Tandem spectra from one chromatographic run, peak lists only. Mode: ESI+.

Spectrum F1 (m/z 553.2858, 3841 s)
> 130.0497 4
> 205.0429 100
> 262.1622 42
> 424.2419 54
> 553.2849 24

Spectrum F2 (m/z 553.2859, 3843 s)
> 205.0429 100
> 262.1622 42
> 424.2418 57
> 553.2836 23

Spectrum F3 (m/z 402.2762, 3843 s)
> 58.9863 2
> 131.8792 2
> 149.0710 3
> 176.0814 13
> 202.0605 3
> 217.1655 2
> 312.2633 3
> 337.0787 3
> 342.2528 11
> 402.2749 100

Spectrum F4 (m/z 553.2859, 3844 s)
> 205.0429 100
> 262.1622 41
> 349.1952 4
> 424.2415 61
> 553.2839 26

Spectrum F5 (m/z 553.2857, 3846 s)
> 130.0500 3
> 205.0431 100
> 262.1625 39
> 424.2421 59
> 553.2847 28

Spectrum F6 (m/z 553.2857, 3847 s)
> 91.8834 4
> 205.0429 100
> 262.1623 49
> 390.2531 5
> 424.2414 60
> 553.2830 29

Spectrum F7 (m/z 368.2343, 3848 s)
> 69.9292 8
> 132.1234 8
> 350.2226 18
> 368.2335 100

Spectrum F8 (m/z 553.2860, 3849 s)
> 88.0397 4
> 205.0428 100
> 262.1623 37
> 349.1931 4
> 424.2426 56
> 553.2845 24

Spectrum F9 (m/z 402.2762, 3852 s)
> 82.1030 5
> 83.0171 5
> 91.8770 11
> 176.0814 14
> 313.7244 6
> 342.2501 9
> 395.4714 6
> 402.2747 100

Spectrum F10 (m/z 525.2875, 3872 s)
> 50.8996 5
> 94.1300 6
> 149.0015 7
> 191.1985 7
> 227.7772 7
> 291.0979 11
> 292.1071 17
> 342.2306 7
> 507.2763 47
> 525.2857 100

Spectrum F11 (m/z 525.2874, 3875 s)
> 91.8776 7
> 144.0502 6
> 170.2169 6
> 292.1102 8
> 342.2314 10
> 476.2519 8
> 498.2581 6
> 507.2747 51
> 508.2625 12
> 525.2863 100

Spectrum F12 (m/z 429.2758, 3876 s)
> 87.9670 6
> 97.8833 6
> 175.0864 100
> 188.9902 6
> 203.0807 11
> 204.0897 18
> 205.0967 6
> 212.0182 6
> 215.0808 7
> 228.0885 6
> 231.0767 56
> 316.7995 6
> 411.2651 9
> 429.2750 67

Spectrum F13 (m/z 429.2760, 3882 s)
> 161.0710 3
> 173.0705 4
> 175.0865 100
> 177.0655 3
> 202.0729 4
> 203.0817 15
> 204.0892 15
> 205.0966 4
> 215.0812 3
> 228.0885 4
> 231.0761 51
> 411.2641 12
> 429.2745 63

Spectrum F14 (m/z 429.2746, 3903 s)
> 161.0712 4
> 175.0865 100
> 203.0817 4
> 204.0891 4
> 215.0814 9
> 231.0756 11
> 429.2749 48

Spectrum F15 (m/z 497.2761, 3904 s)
> 161.0712 18
> 162.0781 10
> 175.0863 9
> 177.0657 100
> 178.0726 7
> 179.0799 9
> 191.0817 9
> 193.0603 7
> 196.0964 6
> 277.1522 6
> 348.3344 6
> 376.2382 16
> 380.2705 17
> 384.1885 7
> 392.2713 11
> 407.2594 7
> 408.2647 81
> 424.2561 9
> 469.9046 8
> 469.9684 9
> 470.0277 11
> 470.0843 15

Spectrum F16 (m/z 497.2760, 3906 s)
> 91.8832 9
> 161.0704 14
> 162.0786 13
> 175.0872 9
> 176.0574 9
> 177.0658 100
> 178.0734 5
> 179.0815 7
> 191.0815 10
> 207.0756 6
> 248.2009 6
> 249.7799 5
> 323.7300 6
> 366.1813 6
> 376.2368 19
> 380.2675 7
> 384.1966 11
> 408.2651 78
> 412.1012 5
> 423.2510 7
> 424.2574 8
> 489.4574 5

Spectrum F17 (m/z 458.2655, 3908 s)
> 52.0808 4
> 162.0784 12
> 175.0865 5
> 177.0653 11
> 178.0736 15
> 179.0814 13
> 191.0811 10
> 202.9534 4
> 229.2404 5
> 233.1293 6
> 238.7601 5
> 239.7970 5
> 350.1848 12
> 352.1633 9
> 366.1807 18
> 392.2324 9
> 392.2710 100
> 407.2572 13
> 423.2500 21
> 424.2586 5
> 425.2662 16

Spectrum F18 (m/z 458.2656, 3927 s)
> 162.0791 15
> 175.0869 5
> 177.0654 7
> 178.0737 16
> 179.0817 9
> 191.0811 15
> 205.0612 4
> 233.1277 9
> 263.8047 4
> 338.1531 3
> 339.1590 4
> 350.1870 9
> 352.1661 4
> 366.1804 20
> 380.1952 5
> 384.1881 9
> 392.2708 100
> 407.2585 15
> 408.2263 6
> 423.2508 20
> 424.2586 8
> 425.2654 18

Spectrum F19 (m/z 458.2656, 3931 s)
> 162.0787 15
> 175.0867 4
> 177.0654 7
> 178.0735 22
> 179.0810 9
> 191.0809 14
> 205.0596 8
> 232.1694 8
> 233.1293 4
> 324.1331 4
> 350.1855 13
> 352.1677 4
> 364.2007 4
> 366.1794 17
> 376.2341 3
> 384.1922 9
> 392.2707 100
> 407.2585 13
> 408.2261 8
> 423.2539 19
> 424.2607 6
> 425.2649 18

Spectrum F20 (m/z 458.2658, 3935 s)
> 107.0182 4
> 162.0782 16
> 175.0869 4
> 177.0660 5
> 178.0733 14
> 179.0817 11
> 191.0814 15
> 284.1047 4
> 308.1375 4
> 323.7375 4
> 350.1861 11
> 364.2402 4
> 366.1811 13
> 376.2387 4
> 380.1936 7
> 384.1940 6
> 392.2700 100
> 407.2560 15
> 408.2248 7
> 423.2525 19
> 424.2611 5
> 425.2662 19

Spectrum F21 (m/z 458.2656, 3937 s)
> 162.0790 17
> 175.0862 6
> 177.0665 9
> 178.0734 21
> 179.0811 8
> 191.0807 16
> 192.0895 4
> 205.0597 6
> 232.1695 4
> 233.1278 6
> 268.1095 4
> 350.1858 10
> 352.1643 4
> 366.1813 16
> 380.1967 7
> 384.1899 11
> 392.2705 100
> 407.2569 16
> 408.2263 9
> 423.2513 20
> 424.2614 6
> 425.2668 14

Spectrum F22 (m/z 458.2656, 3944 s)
> 162.0786 16
> 175.0853 6
> 177.0657 10
> 178.0728 17
> 179.0814 10
> 191.0812 9
> 232.1696 6
> 233.1279 7
> 268.1082 5
> 308.1410 5
> 324.1339 4
> 350.1857 11
> 352.1650 5
> 366.1798 16
> 380.1952 6
> 384.1911 6
> 392.2704 100
> 407.2582 12
> 408.2274 11
> 423.2520 19
> 424.2601 9
> 425.2663 16

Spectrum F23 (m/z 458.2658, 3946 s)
> 91.8829 4
> 161.0702 4
> 162.0782 15
> 175.0872 4
> 177.0656 8
> 178.0734 18
> 179.0818 8
> 191.0820 15
> 232.1698 8
> 233.1292 4
> 339.1565 5
> 350.1857 10
> 364.2012 6
> 366.1793 17
> 380.1941 7
> 384.1905 5
> 392.2701 100
> 407.2573 11
> 408.2274 7
> 423.2514 19
> 424.2611 6
> 425.2704 15

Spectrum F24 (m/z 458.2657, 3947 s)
> 83.0310 5
> 162.0787 13
> 175.0860 6
> 177.0655 7
> 178.0729 19
> 179.0814 7
> 191.0815 14
> 205.0605 5
> 231.9433 5
> 232.1700 5
> 290.1805 5
> 350.1860 9
> 366.1803 14
> 380.1945 8
> 384.1904 10
> 392.2704 100
> 402.0044 4
> 407.2570 21
> 408.2216 6
> 423.2493 22
> 424.2575 8
> 425.2657 18

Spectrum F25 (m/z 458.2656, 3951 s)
> 162.0788 12
> 175.0862 4
> 177.0652 11
> 178.0730 16
> 179.0808 9
> 191.0816 11
> 208.0849 4
> 232.1715 4
> 233.1288 6
> 338.1477 4
> 339.1579 6
> 350.1854 12
> 364.2024 4
> 366.1808 11
> 380.1960 6
> 384.1908 5
> 392.2704 100
> 407.2569 12
> 408.2257 8
> 423.2508 17
> 424.2600 5
> 425.2655 16

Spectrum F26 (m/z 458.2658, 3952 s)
> 162.0786 12
> 175.0867 5
> 177.0659 8
> 178.0735 14
> 179.0817 7
> 191.0815 11
> 192.0885 5
> 232.1702 5
> 233.1284 6
> 285.1093 5
> 296.1023 5
> 350.1859 11
> 352.1652 6
> 366.1801 16
> 384.1918 9
> 392.2707 100
> 407.2558 13
> 408.2246 6
> 422.2419 4
> 423.2525 15
> 424.2587 7
> 425.2677 13

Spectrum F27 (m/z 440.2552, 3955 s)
> 162.0784 4
> 177.0655 15
> 189.0661 4
> 207.0762 5
> 350.1852 3
> 366.1808 4
> 392.2317 8
> 406.2486 12
> 407.2567 100
> 422.2450 10
> 440.2551 7

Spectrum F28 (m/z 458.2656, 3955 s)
> 91.8828 5
> 162.0785 15
> 175.0872 7
> 177.0663 9
> 178.0727 16
> 179.0816 13
> 191.0819 10
> 205.0592 5
> 232.1698 8
> 233.1305 7
> 296.1065 4
> 350.1846 17
> 352.1667 5
> 366.1806 16
> 380.1927 5
> 384.1906 8
> 392.2701 100
> 407.2564 17
> 408.2233 7
> 423.2518 14
> 424.2607 7
> 425.2686 19

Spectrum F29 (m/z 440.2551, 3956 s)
> 162.0789 6
> 177.0655 11
> 189.0659 3
> 205.0601 5
> 207.0764 5
> 350.1865 3
> 366.1801 4
> 392.2317 6
> 406.2487 13
> 407.2567 100
> 422.2443 11
> 423.2514 4
> 440.2523 4

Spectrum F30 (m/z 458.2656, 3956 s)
> 91.8772 8
> 162.0788 16
> 175.0871 9
> 177.0658 8
> 178.0733 14
> 179.0807 7
> 191.0816 10
> 205.0607 7
> 217.1351 4
> 232.1702 5
> 233.1291 7
> 324.1328 4
> 350.1852 10
> 366.1800 21
> 380.1956 7
> 384.1906 7
> 392.2705 100
> 407.2558 15
> 408.2252 10
> 423.2527 18
> 424.2579 7
> 425.2663 15

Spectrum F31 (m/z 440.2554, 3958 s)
> 177.0657 16
> 205.0600 4
> 207.0766 4
> 350.1851 5
> 392.2332 7
> 406.2484 13
> 407.2567 100
> 422.2438 10
> 423.2506 4
> 440.2565 5

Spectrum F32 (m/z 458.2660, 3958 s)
> 162.0786 15
> 175.0862 5
> 177.0652 8
> 178.0737 16
> 179.0814 9
> 191.0813 14
> 223.2844 4
> 232.1684 5
> 233.1281 6
> 246.1830 4
> 268.1102 4
> 350.1868 12
> 366.1792 16
> 380.1940 6
> 384.1911 6
> 392.2702 100
> 407.2566 10
> 408.2243 6
> 422.2384 4
> 423.2516 15
> 424.2585 5
> 425.2679 15

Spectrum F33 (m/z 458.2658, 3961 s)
> 162.0784 10
> 163.0842 4
> 175.0860 6
> 177.0656 8
> 178.0735 14
> 179.0807 10
> 191.0817 10
> 232.1698 4
> 233.1283 5
> 350.1868 9
> 366.1807 16
> 371.4496 4
> 376.2368 4
> 380.1953 6
> 384.1906 9
> 392.2702 100
> 407.2553 12
> 408.2237 5
> 423.2511 16
> 424.2600 7
> 425.2665 16

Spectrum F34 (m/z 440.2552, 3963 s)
> 162.0784 3
> 177.0655 16
> 189.0651 4
> 207.0749 4
> 350.1870 4
> 366.1800 5
> 392.2322 9
> 406.2484 12
> 407.2567 100
> 422.2415 12
> 440.2544 5

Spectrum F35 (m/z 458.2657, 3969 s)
> 162.0789 16
> 177.0656 8
> 178.0732 21
> 179.0808 12
> 191.0814 19
> 205.0591 6
> 217.1334 6
> 232.1712 5
> 233.1274 8
> 339.1581 6
> 350.1856 12
> 352.1634 6
> 366.1809 16
> 380.1941 6
> 384.1888 6
> 392.2709 100
> 407.2563 13
> 408.2275 11
> 423.2527 16
> 424.2574 10
> 425.2680 20
> 437.7637 5

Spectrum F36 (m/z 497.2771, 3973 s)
> 150.0557 5
> 159.1546 4
> 161.0714 17
> 162.0798 11
> 175.0868 11
> 176.0587 7
> 177.0658 100
> 178.0736 7
> 179.0825 6
> 191.0818 8
> 277.1546 4
> 376.2400 16
> 380.2699 11
> 384.1924 7
> 392.2307 7
> 405.1789 4
> 407.2593 5
> 408.2657 70
> 469.8580 7
> 469.9188 9
> 469.9755 8
> 470.0288 7

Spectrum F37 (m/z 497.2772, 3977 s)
> 135.0555 4
> 161.0710 15
> 162.0793 5
> 175.0861 8
> 176.0574 6
> 177.0657 100
> 179.0810 6
> 191.0811 9
> 337.2293 4
> 376.2371 18
> 380.2684 11
> 384.1911 5
> 408.2656 65
> 424.2599 11
> 462.1057 4
> 469.8834 7
> 469.9460 6
> 470.0016 9
> 470.0544 6

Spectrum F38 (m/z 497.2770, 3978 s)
> 91.8834 5
> 138.8738 4
> 161.0707 18
> 162.0787 14
> 175.0858 8
> 176.0577 8
> 177.0658 100
> 178.0735 8
> 179.0820 5
> 191.0808 9
> 366.1804 5
> 376.2376 12
> 380.2696 14
> 384.1905 5
> 408.2653 74
> 424.2623 9
> 441.1306 4
> 469.8729 4
> 469.9355 7
> 469.9930 8
> 470.0450 7
> 470.0960 6

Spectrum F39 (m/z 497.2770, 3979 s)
> 123.0545 4
> 150.0550 8
> 161.0709 20
> 162.0783 12
> 175.0865 9
> 176.0581 14
> 177.0657 100
> 178.0730 5
> 179.0807 6
> 191.0817 6
> 366.1794 5
> 376.2388 17
> 380.2696 9
> 384.1894 6
> 408.2655 71
> 422.2338 5
> 423.2505 6
> 424.2583 8
> 454.7754 5

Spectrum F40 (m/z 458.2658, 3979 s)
> 87.9163 4
> 162.0793 15
> 175.0875 6
> 177.0666 10
> 178.0741 19
> 179.0821 7
> 191.0818 13
> 274.8629 5
> 324.1329 6
> 350.1880 13
> 355.1917 6
> 364.2017 7
> 366.1829 15
> 380.1968 6
> 384.1932 9
> 392.2289 6
> 392.2707 100
> 407.2568 14
> 408.2256 8
> 423.2501 21
> 424.2598 9
> 425.2686 15

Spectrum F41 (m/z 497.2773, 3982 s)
> 150.0549 5
> 161.0709 15
> 162.0789 15
> 175.0871 6
> 176.0580 8
> 177.0658 100
> 178.0739 5
> 179.0813 5
> 191.0817 5
> 212.7838 4
> 366.1818 6
> 376.2376 19
> 380.2691 12
> 392.2316 8
> 407.2561 5
> 408.2648 71
> 423.2508 6
> 424.2591 7
> 469.8127 7
> 469.8687 8
> 469.9208 6
> 475.1037 5

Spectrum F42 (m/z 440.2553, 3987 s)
> 162.0791 3
> 177.0662 13
> 205.0603 5
> 207.0760 4
> 350.1850 4
> 366.1812 5
> 392.2346 7
> 406.2487 14
> 407.2569 100
> 422.2444 14
> 440.2528 4

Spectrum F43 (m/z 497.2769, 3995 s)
> 149.0688 4
> 161.0710 18
> 162.0788 12
> 175.0866 14
> 176.0582 9
> 177.0658 100
> 178.0732 8
> 191.0808 10
> 205.1888 5
> 351.3255 5
> 366.1817 8
> 376.2391 15
> 380.2674 11
> 408.2651 88
> 424.2615 5
> 449.5165 5
> 469.7585 5
> 469.8207 6
> 469.8812 6
> 469.9389 10
> 469.9927 8

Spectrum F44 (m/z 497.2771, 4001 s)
> 161.0708 19
> 162.0785 11
> 175.0869 9
> 176.0577 9
> 177.0658 100
> 178.0734 5
> 179.0807 7
> 191.0817 10
> 207.0760 5
> 246.1863 6
> 376.2388 17
> 380.2671 8
> 384.1931 5
> 392.2330 6
> 408.2646 84
> 422.2405 5
> 423.2496 5
> 424.2528 5
> 469.8875 8
> 469.9464 9
> 470.0002 9
> 470.0521 7

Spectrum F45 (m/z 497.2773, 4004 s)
> 161.0712 22
> 162.0792 14
> 175.0871 10
> 176.0576 9
> 177.0658 100
> 179.0812 6
> 191.0814 12
> 366.1831 8
> 376.2381 18
> 380.2689 8
> 384.1927 8
> 391.2384 6
> 392.2289 6
> 407.2602 6
> 408.2647 81
> 412.3063 4
> 423.2507 7
> 424.2598 10
> 434.4616 5
> 460.1342 5

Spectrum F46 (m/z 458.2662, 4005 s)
> 133.0995 4
> 162.0791 9
> 175.0866 6
> 177.0665 7
> 178.0733 17
> 178.0877 4
> 179.0806 11
> 191.0815 16
> 232.1686 7
> 285.2701 4
> 338.1492 5
> 350.1855 11
> 351.3350 5
> 366.1795 15
> 384.1909 11
> 392.2703 100
> 407.2567 12
> 423.2507 22
> 424.2603 6
> 425.2670 15

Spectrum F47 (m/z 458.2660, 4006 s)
> 162.0786 16
> 175.0867 8
> 177.0654 15
> 177.1180 6
> 178.0737 15
> 179.0808 12
> 191.0819 12
> 233.1281 10
> 301.7043 6
> 324.1362 7
> 350.1864 13
> 364.8764 6
> 365.4172 7
> 366.1813 19
> 392.2328 8
> 392.2704 100
> 407.2592 12
> 423.2517 21
> 425.2655 21

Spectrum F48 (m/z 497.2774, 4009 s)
> 51.9592 3
> 148.0641 4
> 161.0709 13
> 161.9082 4
> 162.0788 11
> 163.0852 6
> 175.0865 15
> 176.0579 7
> 177.0659 100
> 178.0737 6
> 191.0810 10
> 207.0782 4
> 376.2380 16
> 380.2714 10
> 384.1917 7
> 392.2307 5
> 407.2573 6
> 408.2653 56
> 424.2616 6

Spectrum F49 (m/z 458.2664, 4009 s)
> 98.0099 5
> 102.8798 5
> 142.1252 5
> 162.0787 19
> 175.0863 7
> 177.0653 6
> 178.0734 8
> 179.0817 8
> 191.0811 15
> 199.1409 5
> 350.1859 9
> 366.1800 18
> 384.1897 8
> 392.2708 100
> 407.2577 14
> 408.2220 7
> 423.2506 19
> 425.2695 22

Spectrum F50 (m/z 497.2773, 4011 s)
> 136.9287 4
> 161.0706 19
> 162.0788 10
> 175.0872 15
> 176.0580 9
> 177.0658 100
> 178.0737 8
> 191.0813 9
> 248.2017 6
> 277.1544 5
> 366.1820 5
> 376.2367 12
> 380.2700 7
> 387.4158 5
> 392.2310 5
> 408.2638 73
> 424.2603 12

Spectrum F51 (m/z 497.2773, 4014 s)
> 65.0153 3
> 91.8758 4
> 148.0621 4
> 161.0712 13
> 162.0785 9
> 163.1309 4
> 175.0867 8
> 176.0577 5
> 177.0657 100
> 191.0811 5
> 211.2180 4
> 235.9713 4
> 248.2015 6
> 302.8109 4
> 366.1786 6
> 376.2383 15
> 380.2693 10
> 392.2291 5
> 408.2647 74
> 424.2591 7

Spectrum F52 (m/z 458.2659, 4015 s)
> 70.9007 6
> 162.0790 17
> 177.0648 8
> 178.0733 18
> 179.0807 18
> 191.0827 11
> 207.0786 7
> 207.8090 7
> 232.1694 7
> 350.1855 13
> 366.1803 15
> 392.2253 7
> 392.2706 100
> 407.2557 9
> 408.2285 10
> 423.2528 14
> 424.2589 9
> 425.2667 17

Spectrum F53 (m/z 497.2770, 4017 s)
> 91.8776 7
> 149.0956 4
> 161.0708 17
> 162.0786 12
> 175.0864 11
> 176.0578 7
> 177.0659 100
> 179.0811 4
> 191.0808 10
> 246.1867 4
> 248.2014 5
> 253.8217 3
> 313.7456 3
> 376.2371 18
> 380.2712 7
> 392.2291 5
> 408.2649 69
> 423.2509 4
> 424.2592 8

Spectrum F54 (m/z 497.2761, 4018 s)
> 161.0716 18
> 162.0794 16
> 175.0873 8
> 176.0584 13
> 177.0658 100
> 178.0735 7
> 179.0815 5
> 191.0817 13
> 207.0765 7
> 232.2067 6
> 278.7964 5
> 366.1796 5
> 376.2390 19
> 380.2686 12
> 384.1927 7
> 392.2289 6
> 408.2652 75
> 423.2586 6
> 469.9000 8
> 469.9611 9
> 470.0180 11
> 470.0708 7

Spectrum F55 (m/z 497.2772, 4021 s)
> 64.0489 3
> 134.9247 4
> 150.0547 5
> 161.0711 15
> 162.0788 17
> 175.0865 12
> 176.0572 5
> 177.0659 100
> 178.0734 6
> 179.0809 5
> 191.0819 10
> 207.0761 5
> 366.1811 7
> 376.2380 14
> 380.2705 7
> 392.2306 6
> 408.2163 6
> 408.2651 78
> 423.2533 5
> 424.2596 5

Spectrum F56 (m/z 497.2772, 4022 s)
> 148.0634 7
> 150.0550 4
> 161.0708 14
> 162.0791 14
> 175.0868 13
> 176.0592 6
> 177.0659 100
> 181.8111 5
> 191.0805 5
> 248.2002 5
> 318.9543 4
> 325.1822 5
> 350.1868 5
> 376.2383 11
> 380.2722 9
> 384.1911 5
> 393.2415 5
> 408.2646 69
> 424.2596 7
> 463.9579 4

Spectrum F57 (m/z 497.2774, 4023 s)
> 91.1221 4
> 161.0357 5
> 161.0711 20
> 162.0785 13
> 175.0865 12
> 176.0581 5
> 177.0658 100
> 178.0741 5
> 191.0815 9
> 205.0608 5
> 316.7293 5
> 339.2033 5
> 366.1787 8
> 371.0155 4
> 376.2392 16
> 380.2699 13
> 384.1934 6
> 392.2298 5
> 393.2394 6
> 408.2647 88
> 424.2608 9

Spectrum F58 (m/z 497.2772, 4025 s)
> 131.0609 4
> 161.0703 19
> 162.0790 10
> 175.0870 11
> 176.0586 9
> 177.0659 100
> 178.0728 7
> 179.0815 5
> 191.0810 8
> 366.1825 8
> 376.2380 14
> 380.2713 10
> 384.1897 6
> 408.2649 78
> 424.2595 7

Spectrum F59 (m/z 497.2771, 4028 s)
> 51.8973 3
> 161.0710 22
> 162.0781 17
> 175.0865 14
> 176.0570 11
> 177.0658 100
> 178.0755 5
> 179.0809 4
> 183.8007 5
> 191.0825 8
> 248.2017 6
> 366.1802 7
> 376.2381 13
> 380.2690 17
> 407.2603 6
> 408.2173 5
> 408.2655 79
> 423.2479 5
> 424.2581 6

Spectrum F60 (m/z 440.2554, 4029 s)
> 162.0787 5
> 175.0856 10
> 177.0658 14
> 205.0609 3
> 207.0778 5
> 350.1838 4
> 364.2016 3
> 392.2324 10
> 406.2502 14
> 407.2566 100
> 422.2449 16
> 440.2544 5

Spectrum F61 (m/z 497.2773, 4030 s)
> 51.9182 3
> 57.9245 4
> 140.9772 4
> 148.0635 5
> 150.0551 6
> 161.0704 17
> 162.0787 13
> 163.0622 4
> 168.0516 5
> 175.0867 7
> 176.0577 10
> 177.0657 100
> 178.0743 5
> 191.0810 7
> 223.7923 5
> 348.2469 5
> 376.2388 14
> 380.2699 10
> 384.1923 10
> 407.2554 6
> 408.2647 59
> 424.2620 5

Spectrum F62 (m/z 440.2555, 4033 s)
> 162.0791 4
> 175.0874 10
> 177.0659 13
> 248.1634 3
> 350.1860 5
> 392.2336 6
> 406.2505 11
> 407.2569 100
> 422.2445 13
> 440.2545 7

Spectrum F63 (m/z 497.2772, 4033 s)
> 84.9780 4
> 91.8771 9
> 161.0707 14
> 162.0786 14
> 175.0862 9
> 176.0573 9
> 177.0657 100
> 179.0806 8
> 191.0819 8
> 257.9665 7
> 313.9400 5
> 354.2834 5
> 366.1810 6
> 376.2373 18
> 380.2697 14
> 384.1917 5
> 392.2325 9
> 408.2650 84
> 423.2538 7

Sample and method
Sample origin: Streptomyces coelicolor
Instrument: Diones UltiMate 3000
Preparation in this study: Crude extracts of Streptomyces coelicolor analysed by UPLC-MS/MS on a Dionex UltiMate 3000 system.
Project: Streptomyces data August 2019
Accession: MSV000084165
